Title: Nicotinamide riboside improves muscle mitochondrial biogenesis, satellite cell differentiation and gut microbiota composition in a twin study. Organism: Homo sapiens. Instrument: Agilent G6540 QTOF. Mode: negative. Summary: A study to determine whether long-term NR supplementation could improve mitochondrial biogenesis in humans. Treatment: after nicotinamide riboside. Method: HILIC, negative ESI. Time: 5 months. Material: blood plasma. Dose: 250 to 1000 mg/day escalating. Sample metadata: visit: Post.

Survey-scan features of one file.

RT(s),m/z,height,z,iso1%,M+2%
725,212.996,8.5e2,-,-,-
726,404.991,1.2e3,-,-,-
726,793.002,1.1e3,-,-,-
726,378.997,1.0e3,-,-,-
726,678.996,9.6e2,-,-,-
726,895.003,8.4e2,-,-,-
727,494.989,1.2e3,-,-,-
727,442.995,1.2e3,-,-,-
727,807.002,9.6e2,-,-,-
727,691.006,8.7e2,-,-,-
727,434.994,1.2e3,-,-,-
727,306.996,1.2e3,-,-,-
727,648.997,1.0e3,-,-,-
727,575.007,8.9e2,-,-,-
727,113.989,8.0e2,-,-,-
728,555.001,1.2e3,-,-,-
728,811.002,9.6e2,-,-,-
728,428.995,1.2e3,-,-,-
728,515.002,1.2e3,-,-,-
728,609.002,1.1e3,-,-,-
728,697.008,1.0e3,-,-,-
728,328.988,8.6e2,-,-,-
729,601.002,1.2e3,-,-,-
729,334.990,1.1e3,-,-,-
729,364.994,1.1e3,-,-,-
729,242.990,1.1e3,-,-,-
729,525.000,1.1e3,-,-,-
729,693.005,9.8e2,-,-,-
729,821.009,9.0e2,-,-,-
729,981.014,8.7e2,-,-,-
729,869.003,8.5e2,-,-,-
729,836.997,8.5e2,-,-,-
730,452.999,1.3e3,-,-,-
730,378.993,1.2e3,-,-,-
730,695.004,1.1e3,-,-,-
730,656.998,1.1e3,-,-,-
730,587.005,1.0e3,-,-,-
730,302.988,9.7e2,-,-,-
730,625.001,1.3e3,-,-,-
730,394.993,1.2e3,-,-,-
